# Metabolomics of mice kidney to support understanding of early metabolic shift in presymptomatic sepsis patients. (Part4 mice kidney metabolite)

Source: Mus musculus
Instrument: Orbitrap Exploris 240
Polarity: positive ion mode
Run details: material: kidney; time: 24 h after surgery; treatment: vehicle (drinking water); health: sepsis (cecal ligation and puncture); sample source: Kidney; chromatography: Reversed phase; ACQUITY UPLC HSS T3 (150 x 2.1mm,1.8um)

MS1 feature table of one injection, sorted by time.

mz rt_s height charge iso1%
601.836 310 3.8e5 2 68
292.169 311 1.0e6 - -
90.055 311 1.0e6 - -
430.314 311 6.5e5 1 22
215.660 311 6.4e5 2 24
114.055 311 5.1e5 - -
506.763 311 5.1e5 - -
347.229 311 4.8e5 - -
274.140 311 4.7e5 - -
203.103 311 3.6e5 - -
444.261 311 3.3e5 - -
357.250 311 3.3e5 - -
460.277 312 2.2e6 1 20
253.118 312 2.0e6 1 14
527.161 312 1.2e6 - -
499.288 312 1.2e6 1 27
253.093 312 8.8e5 - -
243.183 312 8.1e5 - -
291.049 312 7.1e5 - -
430.278 312 6.9e5 - -
345.213 312 6.7e5 - -
467.225 312 5.9e5 1 24
398.738 312 5.6e5 2 33
417.246 312 5.1e5 - -
294.161 312 5.0e5 - -
485.359 312 4.8e5 - -
391.219 312 4.6e5 - -
525.327 312 4.2e5 2 55
276.155 312 4.0e5 - -
159.028 312 3.8e5 - -
347.193 312 3.6e5 1 16
185.092 312 3.4e5 - -
409.243 312 3.3e5 - -
287.171 312 1.6e6 2 26
573.336 312 1.6e6 1 27
387.272 312 1.3e6 1 18
444.293 312 1.2e6 - -
799.395 312 6.5e5 - -
452.617 312 6.4e5 3 80
308.159 312 6.3e5 1 22
359.204 312 5.9e5 - -
678.422 312 5.5e5 2 67
375.188 312 5.5e5 - -
99.044 312 5.2e5 - -
411.192 312 3.8e5 - -
344.198 312 3.6e5 - -
334.691 312 3.3e5 2 31
359.240 313 2.2e6 1 15
318.185 313 9.3e5 2 29
283.164 313 4.2e5 - -
486.304 314 1.3e6 - -
373.185 314 1.1e6 2 35
208.133 314 1.0e6 1 14
276.144 314 8.9e5 - -
243.655 314 7.8e5 - -
244.191 314 6.6e5 - -
366.685 314 4.8e5 - -
272.172 314 3.5e5 - -
310.140 314 1.9e6 1 16
331.234 314 1.1e6 1 17
389.251 314 7.4e5 1 19
503.282 314 6.5e5 1 25
592.312 314 4.9e5 2 54
480.257 314 4.2e5 - -
416.262 314 4.2e5 - -
211.105 315 1.9e6 1 9
549.617 315 1.1e6 3 81
377.240 315 9.6e5 - -
560.304 315 7.5e5 - -
424.199 315 6.8e5 2 43
544.320 315 4.2e5 - -
824.423 315 3.3e5 - -
152.057 316 2.0e6 - -
324.192 316 9.3e5 - -
239.648 316 9.1e5 - -
268.104 316 6.7e5 - -
492.255 316 4.5e5 2 63
317.182 316 4.4e5 - -
290.086 316 3.8e5 - -
365.222 316 2.3e6 2 35
260.161 316 1.9e6 - -
241.116 316 1.2e6 - -
357.213 316 1.0e6 1 18
120.065 316 1.0e6 - -
283.129 316 9.2e5 - -
553.298 316 6.8e5 - -
451.295 316 6.8e5 2 43
171.113 316 6.3e5 - -
282.142 316 5.9e5 - -
331.198 316 4.6e5 1 17
201.123 316 4.5e5 - -
283.176 317 1.1e6 1 14
551.312 317 7.7e5 2 57
455.749 317 5.4e5 - -
439.214 317 4.1e5 - -
379.760 317 3.8e5 - -
340.198 317 3.5e5 - -
285.156 318 1.6e6 1 13
538.826 318 1.5e6 2 57
333.192 318 1.3e6 1 16
